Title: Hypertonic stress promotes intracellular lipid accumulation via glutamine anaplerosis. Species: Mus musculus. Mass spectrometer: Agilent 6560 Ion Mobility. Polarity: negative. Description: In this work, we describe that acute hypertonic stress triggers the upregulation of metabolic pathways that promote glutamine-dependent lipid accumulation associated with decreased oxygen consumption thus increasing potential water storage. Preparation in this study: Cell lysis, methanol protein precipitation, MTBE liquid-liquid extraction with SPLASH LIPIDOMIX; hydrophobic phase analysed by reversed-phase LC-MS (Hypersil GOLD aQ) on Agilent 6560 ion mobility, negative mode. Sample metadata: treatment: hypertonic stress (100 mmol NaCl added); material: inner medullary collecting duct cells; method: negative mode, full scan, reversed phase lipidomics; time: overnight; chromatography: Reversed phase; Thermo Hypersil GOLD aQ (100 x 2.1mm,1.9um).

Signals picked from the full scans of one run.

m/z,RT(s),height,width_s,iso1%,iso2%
341.005,698,1.4e4,61,-,-
291.005,698,1.3e4,65,-,-
551.026,698,1.1e4,65,-,-
391.007,698,1.1e4,68,-,-
317.003,698,1.1e4,58,-,-
531.022,698,1.1e4,26,-,-
585.027,698,1.0e4,47,-,-
549.023,698,1.0e4,65,-,-
661.035,698,1.0e4,65,-,-
755.043,698,9.9e3,67,-,-
637.033,698,9.8e3,67,-,-
791.046,698,9.5e3,65,-,-
695.036,698,9.3e3,67,-,-
216.992,698,9.0e3,42,-,-
679.580,698,8.4e3,10,-,-
875.053,698,8.3e3,68,-,-
273.007,698,7.8e3,21,-,-
547.024,699,1.2e4,65,-,-
349.006,699,1.1e4,65,-,-
539.024,699,1.0e4,66,-,-
337.002,699,9.6e3,17,-,-
703.041,699,9.1e3,46,-,-
757.044,699,8.9e3,66,-,-
811.049,699,8.8e3,69,-,-
805.047,699,8.7e3,67,-,-
279.002,699,8.5e3,34,-,-
1144.925,699,7.9e3,50,-,-
726.530,700,1.5e4,8,-,-
655.035,700,9.7e3,67,-,-
663.034,700,9.0e3,65,-,-
781.046,700,8.9e3,66,-,-
327.005,700,8.8e3,26,-,-
766.514,700,8.5e3,6,-,-
714.506,701,2.1e4,27,-,-
623.562,701,1.8e4,52,-,-
621.578,701,1.5e4,40,-,-
513.021,701,1.1e4,66,-,-
545.024,701,1.1e4,66,-,-
751.043,701,9.8e3,60,-,-
813.049,701,9.2e3,66,-,-
729.041,701,8.9e3,68,-,-
551.528,702,1.3e4,38,-,-
242.988,702,1.1e4,8,-,-
697.039,702,9.6e3,68,-,-
849.052,702,8.9e3,63,-,-
825.050,702,8.6e3,64,-,-
829.052,702,8.4e3,39,-,-
749.043,703,1.0e4,44,-,-
675.037,703,1.0e4,66,-,-
723.041,703,1.0e4,67,-,-
525.023,703,1.0e4,64,-,-
315.006,703,9.2e3,37,-,-
635.034,703,9.2e3,66,-,-
1449.023,703,9.0e3,5,93,-
1492.013,704,2.3e4,8,91,48
619.566,704,1.9e4,31,52,-
1501.051,704,1.1e4,13,93,-
359.006,704,9.7e3,47,-,-
929.058,704,7.8e3,65,-,-
949.059,704,7.7e3,59,-,-
893.553,705,1.7e4,10,61,-
431.012,705,1.2e4,65,-,-
836.538,705,1.1e4,13,-,-
375.006,705,1.0e4,64,-,-
621.033,705,9.6e3,64,-,-
753.044,705,9.4e3,67,-,-
911.057,705,7.9e3,60,-,-
889.055,705,7.9e3,68,-,-
563.469,706,1.3e4,5,-,-
792.530,706,1.3e4,22,50,-
691.037,706,1.0e4,67,-,-
721.041,706,9.6e3,51,121,-
624.564,706,7.8e3,32,-,-
601.030,707,1.2e4,65,-,-
397.012,707,1.1e4,65,-,-
469.017,707,1.1e4,12,-,-
429.015,707,1.0e4,65,-,-
297.001,707,1.0e4,39,-,-
711.039,707,1.0e4,66,-,-
659.034,707,9.7e3,67,-,-
731.041,707,9.3e3,61,-,-
653.036,707,9.1e3,64,-,-
807.047,707,9.0e3,67,-,-
863.054,707,8.4e3,56,-,-
937.059,707,8.3e3,48,-,-
780.520,708,2.5e4,13,48,-
868.537,708,1.5e4,35,-,-
809.530,708,1.5e4,17,-,-
483.018,708,1.2e4,65,-,-
531.020,708,1.1e4,53,-,-
633.033,708,1.1e4,67,-,-
411.013,708,1.1e4,65,-,-
595.027,708,1.1e4,65,-,-
623.032,708,1.1e4,67,-,-
589.030,708,1.0e4,55,-,-
627.031,708,9.8e3,67,-,-
835.050,708,9.6e3,66,-,-
719.041,708,9.3e3,66,-,-
243.160,708,8.4e3,46,-,-
923.057,708,8.3e3,48,-,-
770.512,709,2.3e4,18,-,-
339.007,709,1.4e4,65,-,-
373.009,709,1.3e4,65,-,-
505.019,709,1.1e4,65,-,-
563.025,709,1.1e4,65,-,-
497.021,709,1.1e4,65,-,-
597.028,709,1.0e4,66,-,-
701.039,709,9.9e3,67,-,-
649.033,709,9.3e3,67,-,-
743.042,709,9.3e3,51,-,-
669.036,709,9.2e3,67,-,-
821.049,709,9.2e3,66,-,-
305.020,709,9.0e3,14,-,-
793.046,709,8.7e3,67,-,-
219.004,709,8.2e3,12,-,-
710.476,709,7.6e3,4,-,-
817.525,710,1.2e4,10,-,-
867.539,710,1.2e4,24,-,-
641.033,710,1.1e4,67,-,-
611.030,710,1.1e4,66,-,-
555.025,710,1.0e4,66,-,-
517.019,710,1.0e4,32,-,-
593.030,710,9.9e3,65,-,-
683.038,710,9.8e3,66,-,-
304.999,710,9.7e3,14,-,-
283.001,710,9.7e3,22,-,-
276.997,710,9.6e3,24,-,-
507.021,710,9.6e3,65,-,-
787.046,710,9.3e3,68,-,-
907.057,710,8.1e3,65,-,-
841.050,710,8.0e3,66,-,-
311.004,710,8.0e3,15,-,-
313.078,711,1.6e4,7,-,-
165.040,711,1.4e4,7,-,-
239.059,711,1.4e4,6,-,-
465.017,711,1.2e4,66,-,-
383.010,711,1.2e4,65,-,-
493.020,711,1.1e4,54,-,-
242.991,711,1.1e4,7,-,-
643.033,711,1.1e4,65,-,-
289.007,711,1.0e4,48,-,-
491.019,711,1.0e4,64,-,-
651.034,711,9.9e3,67,-,-
685.038,711,9.9e3,63,-,-
439.014,711,9.7e3,39,-,-
771.046,711,9.4e3,65,-,-
759.042,711,9.3e3,66,-,-
631.030,711,9.1e3,65,-,-
713.039,711,9.1e3,62,-,-
783.046,711,9.0e3,65,-,-
855.051,711,8.2e3,67,-,-
229.144,711,7.9e3,46,-,-
266.987,711,7.8e3,13,-,-
609.031,712,1.2e4,69,-,-
477.020,712,1.1e4,53,-,-
331.001,712,1.1e4,32,-,-
395.010,712,1.1e4,35,-,-
679.037,712,1.1e4,65,-,-
299.002,712,1.0e4,14,-,-
445.016,712,1.0e4,30,-,-
337.004,712,9.7e3,31,-,-
521.023,712,9.6e3,65,-,-
457.016,712,9.1e3,53,-,-
241.008,712,8.8e3,6,-,-
847.051,712,8.5e3,65,-,-
272.996,712,7.7e3,16,-,-
263.009,712,7.7e3,7,-,-
838.563,713,2.4e4,15,58,-
581.025,713,1.0e4,66,72,-
677.035,713,1.0e4,68,-,-
689.039,713,9.5e3,66,-,-
725.041,713,9.3e3,68,-,-
839.505,714,1.9e4,9,54,-
765.045,714,1.0e4,66,-,-
575.028,714,1.0e4,66,-,-
461.017,714,9.7e3,65,-,-
294.998,714,9.0e3,5,-,-
817.049,714,8.9e3,65,-,-
264.991,714,8.7e3,8,-,-
831.051,714,8.7e3,61,-,-
263.003,714,8.5e3,10,-,-
865.053,714,8.1e3,66,-,-
909.057,714,8.0e3,47,-,-
449.015,715,1.1e4,65,-,-
707.039,715,9.5e3,67,-,-
296.997,715,8.4e3,5,-,-
903.056,715,7.9e3,61,-,-
541.025,716,9.6e3,68,-,-
1601.086,716,9.1e3,4,-,-
335.004,716,8.4e3,25,-,-
563.540,717,2.1e4,24,41,-
644.465,717,1.3e4,7,-,-
1603.095,717,1.3e4,21,74,-
1577.081,717,1.1e4,7,100,-
853.052,717,9.2e3,59,-,-
873.053,717,8.6e3,65,-,-
292.999,717,8.3e3,44,-,-
896.552,718,2.4e4,8,86,-
918.547,718,2.1e4,9,63,-
1634.117,718,1.5e4,6,87,-
